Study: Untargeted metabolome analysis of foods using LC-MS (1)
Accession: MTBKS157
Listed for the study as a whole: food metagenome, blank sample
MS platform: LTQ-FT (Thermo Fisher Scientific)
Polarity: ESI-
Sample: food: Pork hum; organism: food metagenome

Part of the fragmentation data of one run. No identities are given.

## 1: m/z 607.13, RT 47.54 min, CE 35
1) 547.08=100
2) 409.09=58
3) 413.08=37
4) 193.09=22
5) 265.19=14
6) 197.07=10
7) 261.25=9
8) 309.00=9
9) 353.10=6
10) 431.16=6
11) 371.15=5
12) 215.05=5

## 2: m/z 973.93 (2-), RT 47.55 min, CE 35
1) 950.28=100
2) 928.25=96
3) 955.93=40
4) 956.57=35
5) 943.23=31
6) 952.23=29
7) 934.26=25
8) 919.73=13
9) 941.35=11
10) 755.30=10
11) 756.06=9
12) 734.05=8
13) 959.27=8
14) 762.73=8
15) 947.41=8
16) 942.15=7
17) 790.66=6
18) 925.64=5

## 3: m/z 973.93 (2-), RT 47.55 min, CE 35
1) 950.07=100
2) 928.03=100
3) 956.05=62
4) 942.95=36
5) 951.98=24
6) 933.88=18
7) 941.35=14
8) 919.45=12
9) 755.60=12
10) 733.70=11
11) 762.57=8
12) 925.43=6
13) 947.30=5
14) 934.54=5
15) 784.43=4
16) 959.11=4
17) 781.46=4
18) 732.56=4

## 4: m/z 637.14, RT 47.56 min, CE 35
1) 439.90=100
2) 577.96=97
3) 223.14=50
4) 617.17=46
5) 414.13=45
6) 438.70=26
7) 309.06=24
8) 224.13=23
9) 620.06=22
10) 266.10=20
11) 618.97=18
12) 354.07=18
13) 413.02=17
14) 432.27=14
15) 196.93=13
16) 533.04=13
17) 628.99=12
18) 593.41=12

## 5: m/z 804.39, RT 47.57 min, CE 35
1) 786.44=100
2) 759.49=63
3) 785.61=33
4) 760.49=32
5) 374.27=30
6) 636.38=18
7) 489.35=13
8) 758.87=9
9) 428.23=9
10) 639.31=6
11) 773.44=6
12) 742.49=6
13) 768.60=4
14) 595.30=4

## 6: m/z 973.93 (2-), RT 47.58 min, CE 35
1) 928.30=100
2) 950.22=98
3) 956.64=32
4) 955.92=28
5) 942.94=23
6) 952.27=20
7) 943.59=18
8) 934.22=16
9) 941.81=15
10) 756.05=14
11) 762.69=11
12) 919.77=10
13) 733.79=8
14) 948.00=5
15) 784.59=5
16) 951.10=5
17) 959.27=5
18) 732.50=5

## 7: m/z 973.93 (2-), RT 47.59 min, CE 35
1) 950.05=100
2) 928.01=92
3) 956.07=62
4) 943.05=33
5) 952.00=22
6) 934.06=20
7) 941.46=13
8) 919.43=12
9) 755.70=10
10) 947.36=9
11) 733.77=7
12) 958.94=6
13) 768.52=5
14) 754.52=5
15) 762.44=5
16) 925.37=5
17) 784.50=5

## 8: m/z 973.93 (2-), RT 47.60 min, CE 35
1) 950.26=100
2) 928.27=86
3) 956.22=49
4) 943.17=35
5) 952.70=18
6) 951.08=18
7) 934.19=17
8) 929.04=16
9) 957.04=14
10) 941.62=14
11) 755.79=13
12) 919.70=11
13) 951.97=10
14) 947.38=8
15) 733.81=7
16) 944.01=6
17) 762.75=6
18) 935.01=6

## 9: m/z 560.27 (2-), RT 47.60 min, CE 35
1) 537.34=100
2) 913.59=6

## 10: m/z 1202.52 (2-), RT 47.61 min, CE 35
1) 1184.79=100
2) 1176.22=28
3) 1175.49=13
4) 1042.01=6
5) 1138.50=6
6) 1167.90=5
7) 1033.21=5
8) 1115.23=5
9) 1185.68=5

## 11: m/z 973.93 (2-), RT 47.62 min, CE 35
1) 950.24=100
2) 928.19=85
3) 956.22=61
4) 943.19=28
5) 952.23=22
6) 934.22=20
7) 919.71=11
8) 756.13=9
9) 941.36=8
10) 755.34=7
11) 959.23=7
12) 947.24=7
13) 942.01=6
14) 925.83=6
15) 734.49=5
16) 733.73=5

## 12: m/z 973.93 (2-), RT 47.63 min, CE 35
1) 950.03=100
2) 928.07=96
3) 955.95=49
4) 943.13=37
5) 934.04=23
6) 951.98=17
7) 941.27=13
8) 919.57=13
9) 755.69=13
10) 956.58=11
11) 947.48=11
12) 959.07=7
13) 925.32=6
14) 762.57=5
15) 784.55=5
16) 734.15=4

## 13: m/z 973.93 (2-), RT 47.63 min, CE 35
1) 950.25=100
2) 928.25=87
3) 956.66=45
4) 943.21=40
5) 955.88=27
6) 952.28=26
7) 929.01=23
8) 934.22=22
9) 951.06=17
10) 941.74=14
11) 755.80=12
12) 733.80=9
13) 920.16=9
14) 947.72=7
15) 944.03=7
16) 919.43=6
17) 762.69=6
18) 934.98=5

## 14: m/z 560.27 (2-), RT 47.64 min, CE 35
1) 537.38=100
2) 913.50=7

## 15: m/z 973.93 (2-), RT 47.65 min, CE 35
1) 928.70=100
2) 950.52=82
3) 956.65=72
4) 951.15=46
5) 943.47=35
6) 952.72=25
7) 934.66=22
8) 942.13=15
9) 944.18=14
10) 920.26=13
11) 929.59=11
12) 755.81=9
13) 957.57=8
14) 756.60=8
15) 947.76=7
16) 734.24=7
17) 926.24=7
18) 762.99=5

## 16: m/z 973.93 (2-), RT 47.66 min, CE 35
1) 950.31=100
2) 928.69=66
3) 956.25=60
4) 927.95=44
5) 943.26=34
6) 952.25=26
7) 934.26=21
8) 957.02=15
9) 919.77=14
10) 951.09=13
11) 755.70=11
12) 942.15=9
13) 733.65=9
14) 944.07=7
15) 947.49=7
16) 768.69=7
17) 941.36=6
18) 948.26=6

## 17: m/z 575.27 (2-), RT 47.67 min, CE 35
1) 552.37=100
2) 943.46=6

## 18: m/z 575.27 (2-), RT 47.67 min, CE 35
1) 552.40=100

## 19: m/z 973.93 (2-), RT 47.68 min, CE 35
1) 950.53=100
2) 956.84=94
3) 928.53=91
4) 929.18=53
5) 943.66=49
6) 951.17=49
7) 952.65=35
8) 934.68=35
9) 920.19=18
10) 941.90=15
11) 755.78=12
12) 947.84=11
13) 756.51=10
14) 734.61=8
15) 942.67=7
16) 769.06=7
17) 926.16=7
18) 733.81=6

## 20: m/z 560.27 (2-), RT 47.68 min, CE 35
1) 537.34=100
2) 913.41=7

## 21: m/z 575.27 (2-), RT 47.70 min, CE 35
1) 552.35=100

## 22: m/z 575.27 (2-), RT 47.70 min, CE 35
1) 552.41=100

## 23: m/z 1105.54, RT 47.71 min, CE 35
1) 925.51=100
2) 763.46=34
3) 605.49=21
4) 767.51=19
5) 943.65=19
6) 719.49=17
7) 1087.55=13
8) 1043.55=10
9) 473.33=9
10) 569.57=9
11) 849.55=8
12) 631.46=7
13) 881.56=7
14) 1074.05=7
15) 1019.30=7
16) 899.55=5
17) 587.44=5
18) 1082.91=4

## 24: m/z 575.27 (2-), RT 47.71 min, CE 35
1) 552.54=100

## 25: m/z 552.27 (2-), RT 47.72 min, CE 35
1) 943.53=100
2) 471.45=88
3) 944.55=42
4) 811.56=13
5) 925.51=4

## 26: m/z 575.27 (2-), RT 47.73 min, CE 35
1) 552.41=100

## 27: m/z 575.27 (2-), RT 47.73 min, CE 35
1) 552.39=100

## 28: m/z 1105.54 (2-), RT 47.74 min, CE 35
1) 925.50=100
2) 763.39=34
3) 605.51=17
4) 1087.54=17
5) 881.43=17
6) 943.52=16
7) 719.60=13
8) 767.41=9
9) 899.61=9
10) 473.49=8
11) 687.54=7
12) 631.43=7
13) 587.34=7
14) 907.57=5
15) 835.59=5
16) 1043.53=4

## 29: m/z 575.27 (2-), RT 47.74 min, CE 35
1) 552.52=100

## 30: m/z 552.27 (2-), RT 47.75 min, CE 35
1) 943.49=100
2) 471.34=69
3) 944.63=36
4) 471.96=19
5) 811.51=14
6) 925.49=5

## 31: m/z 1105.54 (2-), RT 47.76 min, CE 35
1) 925.55=100
2) 763.43=26
3) 605.48=19
4) 719.58=14
5) 943.46=11
6) 587.56=11
7) 1087.69=10
8) 1043.54=10
9) 881.53=9
10) 899.47=9
11) 849.49=8
12) 473.34=8
13) 631.49=7
14) 767.61=7
15) 1083.00=4

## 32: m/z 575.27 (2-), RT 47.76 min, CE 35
1) 552.50=100

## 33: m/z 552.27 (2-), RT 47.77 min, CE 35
1) 471.49=100
2) 943.50=99
3) 944.61=37
4) 811.61=15
5) 925.52=6

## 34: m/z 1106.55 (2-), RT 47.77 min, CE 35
1) 925.52=100
2) 926.55=64
3) 763.42=20
4) 764.50=15
5) 881.59=14
6) 605.47=14
7) 943.51=12
8) 719.49=12
9) 882.66=10
10) 473.53=10
11) 767.55=10
12) 1087.63=10
13) 587.33=9
14) 944.77=9
15) 899.53=8
16) 570.15=8
17) 720.49=8
18) 631.56=7

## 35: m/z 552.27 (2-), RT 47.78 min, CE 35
1) 943.51=100
2) 471.35=69
3) 944.54=38
4) 472.03=29
5) 811.45=8
6) 945.64=7
7) 812.61=5

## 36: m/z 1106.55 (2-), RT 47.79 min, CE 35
1) 925.51=100
2) 926.48=48
3) 763.44=40
4) 719.67=16
5) 605.48=15
6) 881.70=14
7) 943.61=12
8) 587.43=11
9) 631.56=11
10) 764.53=10
11) 473.52=10
12) 849.45=9
13) 1087.52=9
14) 899.63=8
15) 720.54=7
16) 882.60=7
17) 768.61=7
18) 767.51=7

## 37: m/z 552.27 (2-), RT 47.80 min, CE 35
1) 943.51=100
2) 471.38=72
3) 944.56=34
4) 472.03=19
5) 811.51=9
6) 945.54=8
7) 925.61=4

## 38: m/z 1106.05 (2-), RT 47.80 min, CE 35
1) 925.57=100
2) 926.52=48
3) 763.41=40
4) 587.49=24
5) 605.44=23
6) 719.47=18
7) 881.54=14
8) 473.35=12
9) 943.52=9
10) 849.49=9
11) 764.47=9
12) 631.42=9
13) 588.60=8
14) 673.55=8
15) 899.53=7
16) 1087.47=7
17) 453.45=5
18) 606.52=5

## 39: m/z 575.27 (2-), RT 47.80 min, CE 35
1) 553.31=100
2) 553.94=5

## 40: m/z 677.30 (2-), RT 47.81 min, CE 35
1) 654.36=100
2) 624.42=63
3) 633.45=56
4) 1309.59=35
5) 653.64=9
6) 1249.54=5

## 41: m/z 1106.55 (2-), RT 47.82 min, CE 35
1) 925.50=100
2) 763.46=37
3) 926.51=37
4) 719.53=19
5) 605.48=18
6) 764.52=14
7) 587.50=12
8) 881.53=12
9) 1087.42=12
10) 1043.43=11
11) 943.61=10
12) 767.60=7
13) 1989.70=7
14) 1088.65=7
15) 882.65=6
16) 473.37=6
17) 768.63=6
18) 687.33=5

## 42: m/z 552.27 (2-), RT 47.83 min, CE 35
1) 943.53=100
2) 471.35=62
3) 944.56=35
4) 472.10=25
5) 945.67=10
6) 811.61=9
7) 925.54=5

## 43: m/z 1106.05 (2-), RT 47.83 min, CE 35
1) 925.46=100
2) 763.48=37
3) 926.56=35
4) 719.44=18
5) 1043.54=17
6) 605.56=16
7) 943.49=14
8) 631.51=13
9) 587.41=13
10) 473.44=11
11) 849.34=9
12) 764.52=9
13) 944.56=7
14) 588.45=7
15) 453.55=6
16) 606.55=6
17) 881.26=6
18) 899.60=6

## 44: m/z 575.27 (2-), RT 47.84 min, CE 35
1) 553.29=100
2) 553.89=6

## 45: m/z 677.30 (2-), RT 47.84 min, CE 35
1) 654.22=100
2) 633.37=59
3) 624.33=52
4) 1309.62=36
5) 1249.68=4

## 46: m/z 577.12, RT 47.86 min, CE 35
1) 553.48=100
2) 517.09=11
3) 383.06=6
4) 552.73=6

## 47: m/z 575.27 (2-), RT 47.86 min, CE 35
1) 553.34=100

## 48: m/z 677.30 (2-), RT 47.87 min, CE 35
1) 654.24=100
2) 633.41=60
3) 624.37=49
4) 1309.69=36
5) 1249.58=4

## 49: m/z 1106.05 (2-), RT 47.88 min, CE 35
1) 925.47=100
2) 763.43=34
3) 926.54=32
4) 605.50=20
5) 881.58=19
6) 943.51=18
7) 631.52=17
8) 719.44=14
9) 849.54=12
10) 764.21=11
11) 1043.42=11
12) 1087.48=11
13) 473.54=10
14) 944.55=9
15) 587.36=9
16) 767.62=9
17) 899.71=8
18) 569.59=7

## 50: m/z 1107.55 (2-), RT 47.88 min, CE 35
1) 926.56=100
2) 1960.93=96
3) 1987.07=62
4) 925.65=47
5) 927.57=39
6) 764.53=33
7) 1084.82=30
8) 606.44=25
9) 1088.99=25
10) 720.44=22
11) 763.50=16
12) 944.68=15
13) 1085.70=15
14) 1036.10=15
15) 908.16=15
16) 1076.57=14
17) 899.60=14
18) 1058.30=12

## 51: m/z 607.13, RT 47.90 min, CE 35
1) 526.34=100
2) 546.97=87
3) 409.06=68
4) 527.43=27
5) 412.98=24
6) 193.08=20
7) 265.09=12
8) 196.98=7
9) 309.03=7
10) 588.31=6
11) 353.12=6
12) 483.38=6
13) 261.13=5
14) 563.26=4
15) 365.11=4
16) 371.04=4

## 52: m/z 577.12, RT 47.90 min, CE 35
1) 553.45=100
2) 517.08=17
3) 383.08=8

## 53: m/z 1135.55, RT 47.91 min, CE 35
1) 1117.33=100
2) 973.48=50
3) 1073.61=39
4) 775.32=35
5) 911.56=33
6) 703.50=26
7) 793.63=23
8) 1105.39=22
9) 749.55=14
10) 955.60=12
11) 1112.92=9
12) 541.63=9
13) 1104.33=9
14) 1106.11=8
15) 1015.30=8
16) 811.62=7
17) 1111.27=6
18) 1106.81=6

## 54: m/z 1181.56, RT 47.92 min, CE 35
1) 1163.61=100
2) 1136.57=86
3) 1162.74=62
4) 1137.57=46
5) 1150.24=35
6) 1119.45=21
7) 1164.65=20
8) 1151.30=16
9) 906.77=16
10) 1160.01=16
11) 978.36=14
12) 927.01=13
13) 998.81=13
14) 1114.94=13
15) 1015.74=11
16) 1107.60=11
17) 1135.33=9
18) 1006.80=9

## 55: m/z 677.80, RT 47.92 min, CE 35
1) 654.40=100
2) 633.49=54
3) 624.46=44

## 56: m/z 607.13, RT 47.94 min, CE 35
1) 526.34=100
2) 546.93=79
3) 408.97=46
4) 527.45=32
5) 412.96=22
6) 193.11=19
7) 265.19=11
8) 197.04=10
9) 261.11=10
10) 308.91=8
11) 352.97=7
12) 563.25=6
13) 588.43=5
14) 214.97=5
15) 364.96=4
16) 371.20=4

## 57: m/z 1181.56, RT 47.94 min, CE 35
1) 1163.56=100
2) 1162.64=85
3) 1137.57=76
4) 1136.50=64
5) 1150.81=59
6) 1164.37=32
7) 1118.64=30
8) 1149.75=23
9) 1133.65=19
10) 1132.24=19
11) 1119.61=17
12) 1130.71=13
13) 1159.84=13
14) 792.43=13
15) 1094.41=12
16) 961.74=11
17) 1159.04=11
18) 1008.80=11

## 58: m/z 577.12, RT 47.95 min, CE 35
1) 553.42=100
2) 517.03=14
3) 383.04=7

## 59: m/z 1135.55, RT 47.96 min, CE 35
1) 775.30=100
2) 793.56=99
3) 973.50=94
4) 1117.67=86
5) 911.52=62
6) 1073.55=55
7) 1105.58=50
8) 703.51=50
9) 811.57=34
10) 1117.02=28
11) 1106.53=25
12) 955.69=16
13) 541.52=16
14) 1062.61=15
15) 749.43=13
16) 635.54=13
17) 1056.62=12
18) 587.47=10

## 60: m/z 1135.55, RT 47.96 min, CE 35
1) 1106.46=100
2) 1118.38=97
3) 793.48=86
4) 1117.47=78
5) 973.51=72
6) 775.39=65
7) 1073.61=65
8) 703.51=63
9) 1074.61=53
10) 974.60=37
11) 911.45=35
12) 794.59=35
13) 811.53=25
14) 776.54=23
15) 1049.76=20
16) 1113.69=18
17) 912.54=17
18) 749.56=13

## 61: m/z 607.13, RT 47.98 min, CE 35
1) 546.94=100
2) 526.35=100
3) 409.01=73
4) 412.95=36
5) 527.47=33
6) 193.04=29
7) 265.13=19
8) 197.01=14
9) 261.01=12
10) 308.95=11
11) 545.37=8
12) 431.09=7
13) 563.35=7
14) 353.22=7
15) 371.09=7
16) 349.16=6
17) 214.85=4
18) 364.96=4

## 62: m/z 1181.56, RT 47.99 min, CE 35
1) 1162.80=100
2) 1136.75=31
3) 1163.52=30
4) 1149.80=26
5) 1154.77=22
6) 1126.30=18
7) 1137.50=18
8) 1093.73=16
9) 1012.48=14
10) 1119.56=14
11) 1166.74=13
12) 988.59=13
13) 986.35=13
14) 1150.43=12
15) 1160.28=11
16) 1161.01=10
17) 835.04=10
18) 943.43=10

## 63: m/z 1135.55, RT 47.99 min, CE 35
1) 1117.51=100
2) 973.48=100
3) 793.58=76
4) 775.37=63
5) 1073.50=56
6) 703.46=51
7) 911.54=50
8) 1113.42=20
9) 749.52=20
10) 1105.62=19
11) 811.64=18
12) 541.43=13
13) 1116.51=12
14) 1119.17=11
15) 929.60=10
16) 1107.88=10
17) 955.59=8
18) 1077.16=7

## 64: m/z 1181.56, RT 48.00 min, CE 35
1) 1138.28=100
2) 1164.16=84
3) 1140.83=63
4) 870.33=51
5) 1013.61=51
6) 1167.28=41
7) 1163.33=40
8) 1150.87=38
9) 1077.28=32
10) 1146.56=31
11) 1167.89=31
12) 1156.14=29
13) 1137.30=28
14) 731.57=26
15) 1136.15=26
16) 1110.18=20
17) 1030.49=20
18) 1160.81=19

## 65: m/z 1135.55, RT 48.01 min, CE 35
1) 1117.47=100
2) 793.53=83
3) 1118.50=48
4) 911.49=45
5) 775.40=45
6) 703.60=44
7) 1106.39=37
8) 1073.52=36
9) 973.58=31
10) 794.59=31
11) 1074.64=23
12) 776.37=23
13) 1049.45=22
14) 473.45=21
15) 541.58=20
16) 974.58=19
17) 912.44=19
18) 704.65=18

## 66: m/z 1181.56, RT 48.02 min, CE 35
1) 1163.72=100
2) 1167.46=72
3) 1137.49=52
4) 1164.70=50
5) 1160.04=40
6) 1161.08=36
7) 1146.84=33
8) 1150.98=21
9) 1118.24=21
10) 1044.47=17
11) 1138.40=15
12) 1110.92=14
13) 1123.87=12
14) 1108.20=11
15) 1066.39=11
16) 919.44=10
17) 837.67=10
18) 1119.75=9

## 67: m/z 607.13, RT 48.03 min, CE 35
1) 546.96=100
2) 408.93=87
3) 413.00=37
4) 193.01=28
5) 265.19=19
6) 547.92=18
7) 196.99=15
8) 527.50=15
9) 409.97=10
10) 598.83=10
11) 309.12=9
12) 526.84=8
13) 364.95=7
14) 261.08=7
15) 431.05=6
16) 353.13=5
17) 502.96=5
18) 589.63=4

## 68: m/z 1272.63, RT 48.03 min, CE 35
1) 1143.57=100
2) 1254.55=25
3) 1242.63=21
4) 1255.61=18
5) 1113.68=17
6) 1125.61=16
7) 1158.54=16
8) 981.56=15
9) 1029.59=8
10) 1061.56=5
11) 1126.60=5
12) 1011.59=5

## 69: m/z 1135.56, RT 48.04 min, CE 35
1) 973.56=100
2) 1117.39=85
3) 775.28=82
4) 793.52=79
5) 1118.32=79
6) 911.51=74
7) 1073.54=70
8) 703.53=66
9) 794.48=58
10) 1074.51=56
11) 1106.60=52
12) 704.47=39
13) 974.61=31
14) 749.48=24
15) 776.19=16
16) 912.62=15
17) 731.64=14
18) 1121.66=13

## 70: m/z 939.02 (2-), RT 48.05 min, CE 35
1) 918.32=100
2) 793.78=78
3) 784.82=68
4) 776.29=63
5) 1459.77=27
6) 930.83=26
7) 1458.75=25
8) 785.72=23
9) 439.39=23
10) 1439.77=20
11) 1438.65=19
12) 767.63=17
13) 919.20=16
14) 794.68=15
15) 1762.90=13
16) 683.48=12
17) 684.54=11
18) 1095.55=11

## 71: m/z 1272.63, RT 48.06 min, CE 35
1) 1143.58=100
2) 1254.59=25
3) 1255.67=18
4) 1242.59=18
5) 1125.57=17
6) 1113.55=17
7) 1158.63=16
8) 981.60=15
9) 1126.71=6
10) 1029.56=6
11) 1011.57=5
12) 1061.58=5
13) 767.58=4
14) 1095.54=4

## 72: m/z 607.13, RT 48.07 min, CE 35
1) 546.96=100
2) 408.99=72
3) 413.07=33
4) 193.02=21
5) 265.11=15
6) 197.09=13
7) 548.10=11
8) 598.84=10
9) 309.03=10
10) 261.23=10
11) 353.14=10
12) 527.42=6
13) 364.95=6
14) 410.09=5
15) 431.16=5
16) 370.98=4

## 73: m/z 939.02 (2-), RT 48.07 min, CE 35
1) 918.37=100
2) 776.23=81
3) 784.75=74
4) 793.48=48
5) 794.14=40
6) 1459.81=31
7) 1458.83=30
8) 1438.71=26
9) 439.33=22
10) 785.71=20
11) 930.64=17
12) 768.15=16
13) 767.54=16
14) 1761.96=15
15) 1569.86=15
16) 683.46=13
17) 1762.95=13
18) 729.37=13

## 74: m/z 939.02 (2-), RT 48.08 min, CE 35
1) 918.34=100
2) 784.77=82
3) 793.76=74
4) 776.14=64
5) 1458.90=30
6) 767.27=27
7) 439.33=24
8) 1459.91=23
9) 1438.65=22
10) 683.59=15
11) 1569.82=14
12) 930.72=13
13) 1761.93=13
14) 654.16=13
15) 1095.55=12
16) 1439.79=12
17) 1570.90=10
18) 740.52=9
